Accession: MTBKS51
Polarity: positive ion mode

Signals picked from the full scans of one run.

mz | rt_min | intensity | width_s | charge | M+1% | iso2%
428.404 | 15.49 | 4.3e1 | 8 | - | - | -
444.339 | 15.49 | 4.1e1 | 3 | - | - | -
558.484 | 15.50 | 1.2e2 | 12 | - | - | -
271.269 | 15.50 | 1.1e2 | 9 | - | - | -
575.510 | 15.50 | 9.0e1 | 23 | - | - | -
624.614 | 15.50 | 7.3e1 | 11 | - | - | -
380.319 | 15.50 | 6.8e1 | 11 | - | - | -
447.354 | 15.50 | 6.4e1 | 9 | - | - | -
450.396 | 15.50 | 6.0e1 | 6 | - | - | -
408.350 | 15.50 | 6.0e1 | 9 | - | - | -
635.598 | 15.50 | 5.3e1 | 5 | - | - | -
473.353 | 15.50 | 5.3e1 | 3 | - | - | -
690.636 | 15.50 | 5.2e1 | 8 | - | - | -
790.565 | 15.50 | 5.2e1 | 16 | - | - | -
568.458 | 15.50 | 4.4e1 | 6 | - | - | -
419.319 | 15.50 | 4.1e1 | 7 | - | - | -
604.557 | 15.51 | 1.2e2 | 11 | - | - | -
495.450 | 15.51 | 1.1e2 | 12 | - | - | -
622.593 | 15.51 | 1.0e2 | 14 | - | - | -
481.435 | 15.51 | 9.2e1 | 18 | - | - | -
605.557 | 15.51 | 8.9e1 | 9 | - | - | -
577.528 | 15.51 | 8.6e1 | 11 | - | - | -
512.391 | 15.51 | 8.4e1 | 8 | - | - | -
610.604 | 15.51 | 8.1e1 | 8 | - | - | -
423.341 | 15.51 | 7.9e1 | 6 | - | - | -
618.568 | 15.52 | 1.1e2 | 10 | - | - | -
616.560 | 15.52 | 1.0e2 | 8 | - | - | -
467.414 | 15.52 | 7.6e1 | 8 | - | - | -
435.356 | 15.52 | 7.1e1 | 3 | - | - | -
597.480 | 15.52 | 5.4e1 | 10 | - | - | -
555.554 | 15.52 | 5.4e1 | 6 | - | - | -
425.365 | 15.52 | 5.1e1 | 10 | - | - | -
649.602 | 15.52 | 4.6e1 | 7 | - | - | -
505.432 | 15.53 | 8.4e1 | 4 | - | - | -
476.397 | 15.53 | 7.7e1 | 9 | - | - | -
619.580 | 15.53 | 5.8e1 | 4 | - | - | -
645.587 | 15.53 | 5.4e1 | 13 | - | - | -
448.366 | 15.53 | 5.0e1 | 10 | - | - | -
659.483 | 15.53 | 4.9e1 | 7 | - | - | -
541.421 | 15.53 | 4.8e1 | 11 | - | - | -
442.422 | 15.53 | 4.4e1 | 5 | - | - | -
472.472 | 15.53 | 3.9e1 | 19 | - | - | -
556.451 | 15.53 | 1.4e2 | 4 | - | - | -
484.471 | 15.53 | 1.3e2 | 35 | - | - | -
620.580 | 15.53 | 1.1e2 | 14 | - | - | -
584.481 | 15.53 | 1.1e2 | 11 | - | - | -
529.405 | 15.53 | 8.6e1 | 5 | - | - | -
409.341 | 15.53 | 5.3e1 | 9 | - | - | -
688.634 | 15.53 | 5.1e1 | 3 | - | - | -
790.555 | 15.53 | 5.0e1 | 6 | - | - | -
545.466 | 15.54 | 8.3e1 | 4 | - | - | -
658.597 | 15.54 | 6.8e1 | 9 | - | - | -
477.403 | 15.54 | 6.7e1 | 14 | - | - | -
421.335 | 15.54 | 6.4e1 | 5 | - | - | -
672.619 | 15.54 | 5.8e1 | 11 | - | - | -
394.338 | 15.54 | 5.5e1 | 8 | - | - | -
703.525 | 15.54 | 5.3e1 | 6 | - | - | -
500.502 | 15.54 | 5.0e1 | 3 | - | - | -
273.168 | 15.54 | 4.4e1 | 9 | - | - | -
554.540 | 15.55 | 1.3e2 | 16 | - | - | -
568.557 | 15.55 | 1.1e2 | 16 | - | - | -
445.314 | 15.55 | 9.8e1 | 6 | - | - | -
465.395 | 15.55 | 8.3e1 | 4 | - | - | -
488.395 | 15.55 | 7.5e1 | 11 | - | - | -
453.772 | 15.55 | 4.7e1 | 21 | - | - | -
661.620 | 15.55 | 4.1e1 | 4 | - | - | -
525.500 | 15.56 | 1.1e2 | 14 | - | - | -
554.429 | 15.56 | 6.8e1 | 4 | - | - | -
453.399 | 15.56 | 6.4e1 | 11 | - | - | -
623.594 | 15.56 | 5.8e1 | 8 | - | - | -
426.383 | 15.56 | 4.8e1 | 12 | - | - | -
530.449 | 15.57 | 1.0e2 | 4 | - | - | -
565.532 | 15.57 | 1.0e2 | 10 | - | - | -
664.632 | 15.57 | 7.0e1 | 6 | - | - | -
473.346 | 15.57 | 6.3e1 | 5 | - | - | -
678.662 | 15.57 | 5.2e1 | 3 | - | - | -
575.387 | 15.57 | 3.9e1 | 7 | - | - | -
594.569 | 15.58 | 1.4e2 | 31 | - | - | -
243.882 | 15.58 | 1.2e2 | 33 | - | - | -
470.452 | 15.58 | 1.0e2 | 30 | - | - | -
396.325 | 15.58 | 9.1e1 | 20 | - | - | -
607.568 | 15.58 | 7.7e1 | 6 | - | - | -
692.659 | 15.58 | 4.9e1 | 8 | - | - | -
555.543 | 15.58 | 4.6e1 | 6 | - | - | -
486.487 | 15.58 | 4.1e1 | 11 | - | - | -
551.514 | 15.58 | 1.2e2 | 7 | - | - | -
556.441 | 15.58 | 1.1e2 | 10 | - | - | -
579.547 | 15.58 | 8.3e1 | 4 | - | - | -
662.628 | 15.58 | 7.3e1 | 13 | - | - | -
557.447 | 15.58 | 6.8e1 | 4 | - | - | -
146.981 | 15.58 | 6.7e1 | 17 | - | - | -
672.502 | 15.58 | 5.6e1 | 6 | - | - | -
583.578 | 15.58 | 5.2e1 | 10 | - | - | -
439.378 | 15.58 | 5.2e1 | 4 | - | - | -
291.246 | 15.58 | 5.1e1 | 17 | - | - | -
686.626 | 15.58 | 5.0e1 | 8 | - | - | -
401.279 | 15.59 | 9.5e1 | 12 | - | - | -
630.573 | 15.59 | 7.7e1 | 3 | - | - | -
423.344 | 15.59 | 7.5e1 | 4 | - | - | -
379.297 | 15.59 | 6.9e1 | 17 | - | - | -
659.499 | 15.59 | 6.1e1 | 7 | - | - | -
459.333 | 15.59 | 5.7e1 | 5 | - | - | -
461.363 | 15.59 | 5.5e1 | 8 | - | - | -
499.488 | 15.59 | 5.4e1 | 4 | - | - | -
668.575 | 15.59 | 4.8e1 | 4 | - | - | -
716.518 | 15.59 | 4.3e1 | 4 | - | - | -
511.376 | 15.59 | 3.9e1 | 6 | - | - | -
141.983 | 15.60 | 1.3e2 | 18 | - | - | -
509.464 | 15.60 | 1.2e2 | 8 | - | - | -
512.398 | 15.60 | 8.9e1 | 4 | - | - | -
464.402 | 15.60 | 8.6e1 | 15 | - | - | -
493.435 | 15.60 | 8.5e1 | 8 | - | - | -
505.433 | 15.60 | 8.0e1 | 11 | - | - | -
559.479 | 15.60 | 7.8e1 | 22 | - | - | -
609.586 | 15.60 | 6.3e1 | 11 | - | - | -
541.536 | 15.60 | 5.5e1 | 8 | - | - | -
678.651 | 15.60 | 5.4e1 | 7 | - | - | -
434.352 | 15.60 | 4.2e1 | 7 | - | - | -
598.495 | 15.61 | 1.1e2 | 12 | - | - | -
628.524 | 15.61 | 1.0e2 | 9 | - | - | -
674.637 | 15.61 | 6.0e1 | 11 | - | - | -
363.283 | 15.61 | 5.4e1 | 4 | - | - | -
420.333 | 15.61 | 4.1e1 | 4 | - | - | -
530.444 | 15.62 | 1.1e2 | 12 | - | - | -
582.570 | 15.62 | 9.3e1 | 12 | - | - | -
485.367 | 15.62 | 9.0e1 | 14 | - | - | -
516.440 | 15.62 | 8.0e1 | 4 | - | - | -
415.288 | 15.62 | 5.5e1 | 6 | - | - | -
457.336 | 15.62 | 4.8e1 | 9 | - | - | -
335.275 | 15.63 | 9.8e1 | 12 | - | - | -
408.348 | 15.63 | 6.1e1 | 8 | - | - | -
473.359 | 15.63 | 6.0e1 | 3 | - | - | -
282.274 | 15.63 | 6.0e1 | 10 | - | - | -
637.615 | 15.63 | 5.9e1 | 6 | - | - | -
663.437 | 15.63 | 5.5e1 | 10 | - | - | -
429.307 | 15.63 | 5.3e1 | 11 | - | - | -
394.334 | 15.63 | 4.7e1 | 4 | - | - | -
551.519 | 15.64 | 1.4e2 | 5 | - | - | -
507.452 | 15.64 | 1.1e2 | 18 | - | - | -
186.980 | 15.64 | 1.1e2 | 26 | - | - | -
702.512 | 15.64 | 9.5e1 | 19 | - | - | -
451.379 | 15.64 | 7.3e1 | 8 | - | - | -
517.437 | 15.64 | 6.2e1 | 8 | - | - | -
455.421 | 15.64 | 4.9e1 | 3 | - | - | -
652.652 | 15.64 | 4.8e1 | 12 | - | - | -
653.640 | 15.64 | 4.5e1 | 5 | - | - | -
549.499 | 15.64 | 1.3e2 | 22 | - | - | -
509.468 | 15.64 | 1.3e2 | 41 | - | - | -
391.275 | 15.64 | 5.4e1 | 8 | - | - | -
427.375 | 15.64 | 4.6e1 | 7 | - | - | -
349.274 | 15.64 | 4.2e1 | 4 | - | - | -
666.670 | 15.64 | 4.0e1 | 4 | - | - | -
454.362 | 15.65 | 1.2e2 | 9 | - | - | -
573.468 | 15.65 | 1.1e2 | 4 | - | - | -
357.254 | 15.65 | 7.4e1 | 15 | - | - | -
425.358 | 15.65 | 6.4e1 | 11 | - | - | -
384.343 | 15.65 | 5.9e1 | 9 | - | - | -
101.506 | 15.65 | 4.2e1 | 5 | - | - | -
620.590 | 15.66 | 1.2e2 | 3 | 1 | 58 | -
553.533 | 15.66 | 1.1e2 | 4 | - | - | -
612.504 | 15.66 | 9.7e1 | 7 | - | - | -
610.591 | 15.66 | 9.5e1 | 3 | - | - | -
686.632 | 15.66 | 5.2e1 | 2 | - | - | -
658.611 | 15.66 | 5.2e1 | 13 | - | - | -
644.453 | 15.66 | 5.0e1 | 8 | - | - | -
485.479 | 15.66 | 4.7e1 | 8 | - | - | -
457.345 | 15.66 | 4.7e1 | 4 | - | - | -
702.669 | 15.66 | 4.1e1 | 3 | - | - | -
542.427 | 15.67 | 1.3e2 | 19 | - | - | -
498.488 | 15.67 | 1.2e2 | 5 | - | - | -
424.356 | 15.67 | 1.1e2 | 10 | - | - | -
495.457 | 15.67 | 1.1e2 | 9 | - | - | -
512.395 | 15.67 | 9.9e1 | 3 | - | - | -
603.530 | 15.67 | 8.2e1 | 12 | - | - | -
451.368 | 15.67 | 6.8e1 | 7 | - | - | -
357.251 | 15.67 | 6.7e1 | 5 | - | - | -
678.640 | 15.67 | 6.3e1 | 7 | - | - | -
485.469 | 15.67 | 5.8e1 | 7 | - | - | -
469.342 | 15.67 | 4.2e1 | 5 | - | - | -
526.518 | 15.68 | 1.5e2 | 5 | - | - | -
634.599 | 15.68 | 1.3e2 | 13 | - | - | -
447.346 | 15.68 | 9.1e1 | 12 | - | - | -
461.369 | 15.68 | 5.6e1 | 4 | - | - | -
556.561 | 15.68 | 4.6e1 | 4 | - | - | -
444.335 | 15.68 | 4.2e1 | 5 | - | - | -
556.449 | 15.69 | 1.2e2 | 6 | - | - | -
591.540 | 15.69 | 1.1e2 | 11 | - | - | -
579.535 | 15.69 | 1.0e2 | 9 | - | - | -
646.600 | 15.69 | 8.9e1 | 17 | - | - | -
569.553 | 15.69 | 5.7e1 | 6 | - | - | -
429.309 | 15.69 | 5.4e1 | 4 | - | - | -
668.260 | 15.69 | 4.9e1 | 6 | - | - | -
658.489 | 15.70 | 1.1e2 | 16 | - | - | -
476.407 | 15.70 | 7.8e1 | 9 | - | - | -
633.567 | 15.70 | 6.2e1 | 3 | - | - | -
514.515 | 15.70 | 5.8e1 | 8 | - | - | -
541.533 | 15.71 | 8.1e1 | 6 | 1 | 56 | -
501.398 | 15.71 | 6.1e1 | 3 | - | - | -
611.608 | 15.71 | 5.5e1 | 8 | - | - | -
678.229 | 15.71 | 4.7e1 | 7 | - | - | -
